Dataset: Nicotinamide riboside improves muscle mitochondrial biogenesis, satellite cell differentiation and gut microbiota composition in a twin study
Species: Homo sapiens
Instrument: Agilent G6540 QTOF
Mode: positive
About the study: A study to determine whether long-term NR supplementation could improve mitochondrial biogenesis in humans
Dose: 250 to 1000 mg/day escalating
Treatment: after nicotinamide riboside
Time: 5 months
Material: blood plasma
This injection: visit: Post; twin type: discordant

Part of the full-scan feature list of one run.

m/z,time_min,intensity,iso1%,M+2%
378.324,3.61,5.6e2,-,-
440.355,3.61,5.3e2,-,-
672.525,3.61,4.8e2,-,-
692.374,3.61,4.4e2,-,-
688.521,3.61,4.1e2,-,-
807.129,3.61,4.0e2,-,-
600.468,3.62,1.0e3,-,-
658.510,3.62,9.4e2,-,-
320.717,3.62,8.5e2,-,-
318.719,3.62,7.1e2,-,-
237.232,3.62,6.8e2,-,-
350.114,3.62,6.7e2,-,-
288.229,3.62,6.2e2,-,-
394.649,3.62,5.7e2,-,-
305.046,3.62,5.5e2,-,-
142.097,3.62,4.7e2,-,-
156.113,3.62,3.9e2,-,-
158.154,3.63,8.8e2,-,-
323.054,3.63,8.7e2,-,-
470.578,3.63,8.6e2,-,-
819.711,3.63,6.3e2,-,-
391.343,3.63,5.9e2,-,-
302.123,3.63,5.6e2,-,-
195.187,3.63,5.6e2,-,-
544.513,3.63,5.3e2,-,-
760.576,3.63,4.3e2,-,-
148.120,3.63,4.2e2,-,-
392.647,3.63,4.1e2,-,-
798.780,3.63,3.9e2,-,-
199.180,3.63,3.7e2,-,-
584.473,3.64,1.1e3,-,-
193.141,3.64,5.5e2,-,-
223.216,3.64,4.7e2,-,-
796.783,3.64,4.6e2,-,-
242.220,3.64,4.5e2,-,-
473.133,3.64,4.2e2,-,-
410.409,3.64,3.9e2,-,-
375.099,3.65,1.1e3,-,-
239.148,3.65,1.0e3,-,-
212.143,3.65,8.6e2,-,-
246.784,3.65,6.8e2,-,-
277.047,3.65,5.6e2,-,-
350.110,3.65,5.6e2,-,-
557.444,3.65,5.3e2,-,-
199.063,3.65,4.7e2,-,-
282.146,3.65,4.2e2,-,-
141.101,3.65,3.8e2,-,-
273.048,3.66,1.0e3,-,-
244.787,3.66,6.3e2,-,-
304.744,3.66,4.4e2,-,-
528.436,3.66,3.8e2,-,-
540.447,3.67,1.6e3,-,-
172.851,3.67,8.0e2,-,-
257.220,3.67,6.4e2,-,-
605.386,3.67,4.7e2,-,-
408.331,3.67,4.6e2,-,-
122.081,3.68,1.0e3,-,-
333.297,3.68,6.9e2,-,-
289.292,3.68,4.9e2,-,-
402.096,3.68,4.8e2,-,-
396.360,3.68,4.6e2,-,-
454.370,3.68,4.5e2,-,-
842.637,3.68,4.3e2,-,-
454.394,3.68,4.2e2,-,-
162.063,3.68,4.0e2,-,-
343.295,3.68,3.9e2,-,-
114.091,3.69,5.0e2,-,-
213.141,3.69,4.7e2,-,-
378.347,3.69,4.2e2,-,-
394.647,3.69,4.1e2,-,-
377.326,3.70,1.1e3,-,-
571.461,3.70,9.4e2,-,-
212.145,3.70,9.1e2,-,-
243.137,3.70,6.0e2,-,-
224.128,3.70,4.9e2,-,-
155.117,3.70,4.2e2,-,-
628.500,3.71,7.0e2,36,-
153.138,3.71,3.8e2,-,-
244.191,3.72,9.8e2,-,-
688.519,3.72,5.3e2,-,-
422.349,3.72,4.4e2,-,-
585.478,3.72,4.2e2,-,-
547.402,3.72,3.8e2,-,-
131.118,3.73,1.6e3,-,-
541.450,3.73,6.5e2,-,-
372.270,3.73,6.2e2,-,-
381.344,3.73,5.4e2,-,-
211.143,3.73,4.2e2,-,-
122.054,3.74,6.0e2,-,-
538.539,3.74,4.8e2,-,-
372.276,3.74,4.4e2,-,-
572.456,3.74,3.8e2,-,-
312.326,3.75,1.0e3,-,-
333.300,3.75,7.0e2,-,-
710.209,3.75,4.5e2,-,-
171.148,3.75,4.2e2,-,-
256.263,3.75,4.2e2,-,-
556.442,3.76,1.5e3,-,-
251.155,3.76,5.4e2,-,-
251.183,3.76,5.2e2,-,-
392.289,3.76,4.8e2,-,-
425.367,3.77,8.1e2,-,-
615.487,3.77,6.8e2,-,-
644.494,3.77,6.6e2,-,-
281.090,3.77,5.7e2,-,-
365.346,3.77,5.5e2,-,-
309.296,3.77,5.4e2,-,-
181.170,3.77,5.1e2,-,-
164.073,3.77,4.6e2,-,-
440.352,3.77,3.8e2,-,-
527.435,3.78,1.4e3,-,-
286.129,3.78,1.1e3,-,-
96.922,3.78,9.0e2,-,-
222.113,3.78,5.2e2,-,-
349.294,3.78,4.4e2,-,-
128.116,3.78,4.2e2,-,-
145.076,3.78,4.0e2,-,-
226.159,3.79,1.3e3,-,-
139.049,3.79,4.4e2,-,-
601.470,3.80,4.5e2,-,-
256.175,3.80,4.5e2,-,-
218.078,3.80,4.3e2,-,-
243.287,3.81,1.0e3,-,-
428.384,3.81,7.8e2,-,-
391.341,3.81,6.9e2,-,-
174.124,3.81,5.8e2,-,-
344.228,3.81,5.1e2,-,-
385.349,3.81,4.0e2,-,-
289.293,3.82,5.4e2,-,-
703.540,3.82,4.5e2,-,-
98.919,3.82,3.8e2,-,-
351.330,3.83,8.0e2,-,-
80.947,3.83,4.5e2,-,-
325.200,3.83,3.8e2,-,-
364.341,3.84,1.6e3,-,-
395.357,3.84,1.3e3,-,-
262.253,3.84,7.5e2,-,-
214.179,3.84,5.5e2,-,-
453.345,3.84,3.8e2,-,-
182.058,3.85,1.1e3,-,-
213.193,3.85,5.0e2,-,-
162.127,3.85,3.9e2,-,-
141.103,3.85,3.8e2,-,-
380.337,3.86,1.8e3,-,-
239.149,3.86,1.1e3,-,-
129.102,3.86,1.0e3,-,-
188.140,3.86,8.3e2,-,-
282.279,3.86,6.2e2,-,-
298.164,3.86,5.8e2,-,-
81.988,3.86,5.1e2,-,-
175.108,3.87,1.9e3,-,-
308.295,3.87,1.6e3,-,-
197.128,3.87,4.2e2,-,-
565.565,3.88,7.0e2,-,-
156.114,3.88,4.7e2,-,-
466.292,3.88,3.9e2,-,-
256.263,3.88,3.9e2,-,-
237.233,3.89,6.8e2,-,-
675.676,3.89,4.7e2,-,-
244.189,3.90,8.6e2,-,-
229.199,3.90,5.3e2,-,-
629.502,3.90,4.1e2,-,-
408.330,3.90,3.9e2,-,-
196.023,3.90,3.7e2,-,-
336.313,3.91,1.1e3,-,-
363.310,3.91,8.2e2,-,-
484.409,3.91,6.4e2,-,-
181.133,3.91,6.4e2,-,-
659.514,3.91,6.1e2,-,-
234.221,3.91,5.9e2,-,-
337.140,3.91,5.0e2,-,-
680.513,3.91,4.0e2,-,-
322.284,3.92,9.0e2,-,-
409.372,3.92,7.9e2,-,-
364.306,3.92,5.0e2,-,-
708.496,3.92,4.7e2,-,-
319.284,3.92,4.5e2,-,-
604.382,3.92,4.5e2,-,-
710.203,3.92,4.4e2,-,-
244.193,3.93,9.5e2,-,-
316.321,3.93,9.1e2,-,-
199.132,3.93,8.4e2,-,-
157.134,3.93,7.7e2,-,-
111.091,3.93,7.2e2,-,-
347.316,3.93,4.9e2,-,-
349.293,3.93,4.4e2,-,-
80.948,3.93,4.3e2,-,-
126.110,3.93,4.1e2,-,-
616.484,3.93,4.0e2,-,-
139.123,3.94,1.5e3,-,-
200.128,3.94,5.5e2,-,-
222.114,3.94,5.3e2,-,-
309.295,3.94,3.7e2,-,-
122.054,3.95,7.1e2,-,-
381.341,3.95,7.0e2,-,-
157.170,3.95,5.7e2,-,-
453.347,3.95,4.5e2,-,-
148.111,3.95,4.2e2,-,-
211.141,3.95,3.7e2,-,-
227.174,3.96,1.4e3,-,-
358.092,3.96,7.3e2,-,-
372.277,3.96,3.8e2,-,-
398.376,3.96,3.8e2,-,-
664.456,3.97,1.3e3,35,-
541.449,3.97,6.2e2,-,-
243.134,3.97,5.8e2,-,-
243.206,3.98,5.8e2,-,-
272.232,3.98,5.5e2,-,-
127.086,3.98,4.4e2,-,-
169.133,3.98,4.3e2,-,-
309.299,3.98,3.7e2,-,-
266.223,3.99,8.3e2,-,-
702.535,3.99,6.9e2,-,-
210.163,3.99,5.6e2,-,-
440.386,3.99,5.5e2,-,-
601.475,3.99,4.5e2,-,-
340.352,3.99,4.0e2,-,-
537.535,4.00,1.0e3,-,-
244.190,4.00,9.5e2,-,-
203.064,4.00,8.0e2,-,-
497.424,4.00,7.7e2,-,-
114.065,4.00,6.6e2,-,-
213.141,4.00,6.1e2,-,-
282.278,4.01,6.3e2,-,-
171.149,4.01,5.4e2,-,-
325.198,4.01,4.5e2,-,-
365.348,4.01,4.5e2,-,-
195.122,4.02,1.9e3,-,-
143.118,4.02,1.0e3,-,-
378.325,4.02,7.7e2,-,-
280.237,4.02,5.4e2,-,-
211.144,4.02,5.0e2,-,-
90.935,4.02,3.7e2,-,-
356.077,4.03,5.0e2,-,-
122.056,4.04,6.5e2,-,-
494.814,4.04,4.5e2,-,-
257.147,4.06,1.8e3,-,-
131.162,4.07,5.6e2,-,-
158.042,4.07,4.5e2,-,-
195.186,4.08,5.8e2,-,-
242.222,4.09,8.8e2,-,-
283.175,4.09,6.0e2,-,-
645.495,4.09,4.4e2,-,-
422.348,4.10,5.8e2,-,-
280.240,4.10,4.8e2,-,-
440.357,4.10,4.7e2,-,-
243.285,4.11,5.9e2,-,-
601.468,4.11,5.0e2,-,-
289.293,4.11,4.0e2,-,-
679.513,4.12,1.0e3,44,-
312.159,4.12,4.8e2,-,-
111.091,4.12,4.6e2,-,-
208.132,4.12,3.8e2,-,-
59.060,4.12,3.7e2,-,-
675.676,4.14,4.9e2,-,-
391.343,4.14,4.8e2,-,-
181.170,4.14,4.0e2,-,-
198.158,4.14,3.8e2,-,-
322.282,4.15,6.1e2,-,-
538.540,4.15,4.1e2,-,-
665.462,4.15,3.7e2,-,-
658.508,4.16,6.9e2,-,-
382.378,4.16,6.6e2,-,-
541.451,4.16,5.6e2,-,-
410.346,4.16,4.1e2,-,-
483.409,4.17,1.4e3,-,-
175.071,4.18,9.7e2,-,-
152.071,4.18,6.0e2,-,-
62.059,4.18,5.7e2,-,-
272.233,4.18,4.9e2,-,-
288.229,4.18,4.0e2,-,-
358.092,4.18,3.9e2,-,-
425.367,4.19,6.6e2,-,-
195.148,4.19,6.5e2,-,-
453.347,4.19,5.1e2,-,-
724.505,4.19,5.1e2,-,-
440.382,4.20,5.4e2,-,-
198.161,4.20,4.0e2,-,-
322.287,4.21,9.2e2,-,-
174.124,4.21,7.8e2,-,-
251.186,4.21,6.7e2,-,-
309.228,4.21,5.2e2,-,-
126.110,4.21,4.0e2,-,-
197.128,4.21,3.8e2,-,-
168.123,4.22,8.3e2,-,-
496.340,4.22,5.5e2,-,-
141.102,4.22,5.3e2,-,-
237.171,4.22,5.0e2,-,-
222.111,4.22,4.9e2,-,-
354.342,4.22,4.7e2,-,-
283.173,4.22,4.5e2,-,-
237.231,4.23,7.9e2,-,-
828.532,4.23,7.7e2,62,-
114.066,4.23,6.8e2,-,-
408.330,4.23,5.5e2,-,-
364.144,4.23,4.6e2,-,-
149.060,4.24,1.8e3,-,-
258.109,4.24,1.3e3,-,-
210.050,4.24,7.9e2,-,-
103.054,4.24,7.9e2,-,-
585.134,4.24,6.0e2,-,-
257.221,4.24,5.2e2,-,-
80.947,4.24,4.1e2,-,-
212.144,4.25,1.2e3,-,-
243.135,4.25,6.2e2,-,-
170.129,4.25,5.7e2,-,-
266.108,4.25,4.0e2,-,-
105.954,4.26,8.6e2,-,-
409.370,4.26,6.5e2,-,-
196.145,4.26,5.2e2,-,-
364.310,4.26,4.2e2,-,-
175.108,4.27,1.0e3,-,-
226.182,4.27,8.1e2,-,-
386.123,4.27,5.7e2,-,-
224.178,4.27,4.5e2,-,-
428.337,4.28,8.4e2,-,-
171.149,4.28,5.7e2,-,-
139.050,4.28,4.7e2,-,-
384.348,4.29,1.1e3,-,-
392.286,4.29,6.3e2,-,-
210.160,4.29,6.2e2,-,-
435.180,4.29,4.9e2,-,-
213.197,4.30,7.0e2,-,-
308.115,4.30,5.0e2,-,-
354.339,4.30,4.1e2,-,-
372.347,4.30,3.9e2,-,-
337.142,4.31,1.9e3,30,-
312.157,4.31,1.0e3,-,-
394.165,4.31,9.8e2,-,-
794.549,4.31,8.5e2,77,-
483.181,4.31,7.0e2,-,-
469.437,4.31,6.3e2,-,-
364.145,4.31,6.0e2,-,-
495.237,4.31,5.8e2,-,-
244.192,4.32,1.3e3,-,-
153.139,4.32,8.6e2,-,-
116.071,4.32,6.0e2,-,-
208.136,4.32,4.5e2,-,-
195.184,4.32,4.4e2,-,-
469.434,4.33,9.4e2,-,-
336.316,4.34,8.8e2,-,-
285.298,4.34,5.6e2,-,-
330.099,4.34,5.4e2,-,-
446.136,4.34,5.3e2,-,-
283.176,4.34,5.2e2,-,-
237.168,4.34,4.3e2,-,-
249.062,4.35,1.6e3,-,-
170.061,4.35,1.5e3,-,-
227.080,4.35,1.4e3,-,-
688.167,4.35,1.2e3,31,-
702.164,4.35,1.1e3,-,-
265.036,4.35,1.0e3,-,-
432.122,4.35,7.1e2,-,-
469.396,4.35,5.9e2,-,-
160.075,4.35,4.8e2,-,-
473.137,4.35,4.7e2,-,-
391.344,4.35,4.6e2,-,-
362.156,4.35,4.6e2,-,-
115.055,4.36,1.9e3,-,-
117.058,4.36,1.3e3,-,-
375.099,4.36,1.2e3,-,-
249.135,4.36,1.1e3,-,-
142.065,4.36,1.1e3,-,-
158.083,4.36,9.1e2,-,-
157.076,4.36,8.2e2,-,-
408.179,4.36,7.9e2,-,-
541.230,4.36,6.4e2,-,-
350.112,4.36,5.8e2,-,-
867.545,4.36,5.5e2,-,-
402.098,4.37,7.9e2,-,-
136.076,4.37,7.0e2,-,-
453.397,4.37,7.0e2,-,-
378.323,4.37,6.2e2,-,-
196.023,4.37,5.3e2,-,-
181.170,4.37,5.1e2,-,-
472.374,4.37,4.6e2,-,-
541.447,4.37,4.1e2,-,-
359.124,4.38,1.0e3,-,-
364.308,4.38,4.4e2,-,-
378.329,4.38,4.0e2,-,-
115.086,4.39,9.5e2,-,-
538.539,4.40,5.5e2,-,-
150.110,4.40,4.1e2,-,-
226.188,4.40,3.8e2,-,-
114.056,4.41,1.1e3,-,-
707.493,4.41,8.3e2,-,-
351.331,4.41,6.4e2,-,-
198.159,4.42,4.0e2,-,-
276.196,4.43,1.0e3,-,-
142.097,4.43,7.1e2,-,-
212.142,4.44,8.7e2,-,-
243.287,4.44,8.3e2,-,-
168.123,4.45,8.4e2,-,-
336.315,4.45,6.8e2,-,-
195.123,4.46,2.0e3,-,-
392.286,4.46,5.5e2,-,-
226.159,4.47,1.1e3,-,-
251.186,4.47,6.3e2,-,-
615.485,4.47,6.2e2,-,-
272.237,4.47,5.8e2,-,-
